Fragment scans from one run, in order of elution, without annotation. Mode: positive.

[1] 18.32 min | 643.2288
[
511.074 0.25
515.702 0.24
542.545 0.34
551.035 0.26
551.914 0.25
564.395 0.22
564.950 0.31
566.367 0.26
572.647 0.32
582.102 0.37
583.370 0.26
586.710 0.35
589.353 0.24
595.663 0.40
597.168 0.38
599.199 1.00
623.583 0.38
641.251 0.36
]

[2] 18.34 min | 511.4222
[
199.211 0.36
268.028 0.27
282.990 0.30
327.087 0.35
413.184 1.00
423.178 0.30
438.397 0.30
452.962 0.43
467.237 0.44
469.979 0.31
482.580 0.51
484.715 0.68
486.844 0.28
487.306 0.32
489.494 0.27
493.216 0.97
494.329 0.72
495.194 0.57
]

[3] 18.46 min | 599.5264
[
334.097 0.18
381.304 0.21
487.087 0.18
500.794 0.21
518.084 0.18
518.878 0.48
538.466 0.17
551.782 0.19
552.551 0.28
553.630 0.29
554.378 0.27
555.234 1.00
556.205 0.20
575.680 0.19
576.867 0.20
579.268 0.18
579.881 0.17
581.341 0.48
]

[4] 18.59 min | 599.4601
[
243.170 0.38
338.991 0.57
500.154 0.38
503.089 0.33
511.235 0.34
512.069 0.49
538.209 0.53
553.602 0.40
555.172 1.00
556.012 0.34
556.214 0.38
557.597 0.40
559.276 0.35
570.286 0.47
574.585 0.42
575.391 0.36
577.960 0.34
589.357 0.74
]

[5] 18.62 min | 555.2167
[
222.053 0.32
345.167 0.43
361.898 0.40
405.114 0.39
455.168 1.00
476.272 0.59
480.117 0.31
495.132 0.72
496.200 0.36
497.109 0.41
511.132 0.50
512.297 0.62
530.647 0.40
532.878 0.50
535.734 0.73
536.214 0.42
537.157 0.88
538.062 0.58
]

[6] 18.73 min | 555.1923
[
433.135 0.52
455.243 1.00
467.140 0.79
495.657 0.52
496.587 0.58
497.107 0.55
497.735 0.63
511.314 0.56
513.861 0.67
519.290 0.83
520.015 0.52
524.014 0.50
532.273 0.56
533.925 0.59
535.273 0.75
536.246 1.00
536.996 0.51
541.524 0.60
]

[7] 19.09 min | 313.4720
[
109.117 0.28
111.131 0.34
165.116 0.16
187.205 0.15
207.897 0.17
208.181 0.34
213.179 0.25
225.116 0.41
249.147 0.35
257.053 0.77
258.178 0.16
266.022 0.23
267.112 0.42
267.283 0.16
271.741 0.33
295.079 1.00
297.084 0.20
308.959 0.34
]

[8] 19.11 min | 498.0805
[
262.896 0.27
327.178 0.34
357.210 0.25
395.687 0.30
410.842 0.24
414.147 0.32
415.678 0.30
434.905 0.25
450.335 0.49
465.897 0.28
471.300 0.34
473.553 0.24
476.057 0.55
478.377 0.73
480.512 0.33
481.834 1.00
485.178 0.39
487.303 0.27
]

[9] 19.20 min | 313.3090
[
111.053 0.24
123.161 1.00
137.096 0.31
157.084 0.23
161.209 0.26
224.001 0.20
258.172 0.51
264.835 0.23
267.272 0.56
268.945 0.19
271.205 0.30
273.834 0.26
284.210 0.29
285.741 0.23
289.213 0.56
289.771 0.24
293.335 0.23
295.195 0.18
]

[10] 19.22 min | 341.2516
[
103.106 0.29
111.085 0.31
121.112 0.19
164.867 0.20
194.959 0.24
204.147 0.24
229.053 0.16
248.241 0.47
261.928 0.38
265.205 1.00
270.179 0.33
273.116 0.32
282.154 0.40
283.228 0.36
296.272 0.41
299.146 0.26
331.385 0.32
338.834 0.31
]

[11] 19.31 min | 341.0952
[
111.115 0.15
129.084 0.13
158.991 0.23
163.147 0.21
191.085 0.21
202.803 0.32
207.053 0.41
247.241 0.14
248.284 0.32
255.217 0.32
265.249 1.00
294.858 0.40
307.865 0.13
311.906 0.21
317.897 0.14
321.146 0.13
323.089 0.17
325.147 0.21
]

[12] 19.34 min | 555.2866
[
195.959 0.37
242.991 0.62
257.098 0.69
330.759 0.36
332.053 0.40
336.053 0.46
370.209 0.67
433.178 0.35
470.866 0.58
479.691 0.52
493.459 0.72
497.211 0.79
501.178 0.44
509.366 0.43
509.675 0.67
511.245 0.96
536.991 1.00
547.490 0.40
]

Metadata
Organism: Fungi
Acquired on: amaZon X
Study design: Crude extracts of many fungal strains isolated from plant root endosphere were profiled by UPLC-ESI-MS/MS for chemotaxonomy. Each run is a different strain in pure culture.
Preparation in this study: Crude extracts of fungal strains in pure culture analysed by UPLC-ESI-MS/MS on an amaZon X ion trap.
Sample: setting: root endosphere isolate; method: UPLC-ESI-MS/MS, amaZon X; material: crude extract of pure fungal culture
Data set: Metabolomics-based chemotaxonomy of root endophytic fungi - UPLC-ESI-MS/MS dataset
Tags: Endophytes, Fungi
Accession: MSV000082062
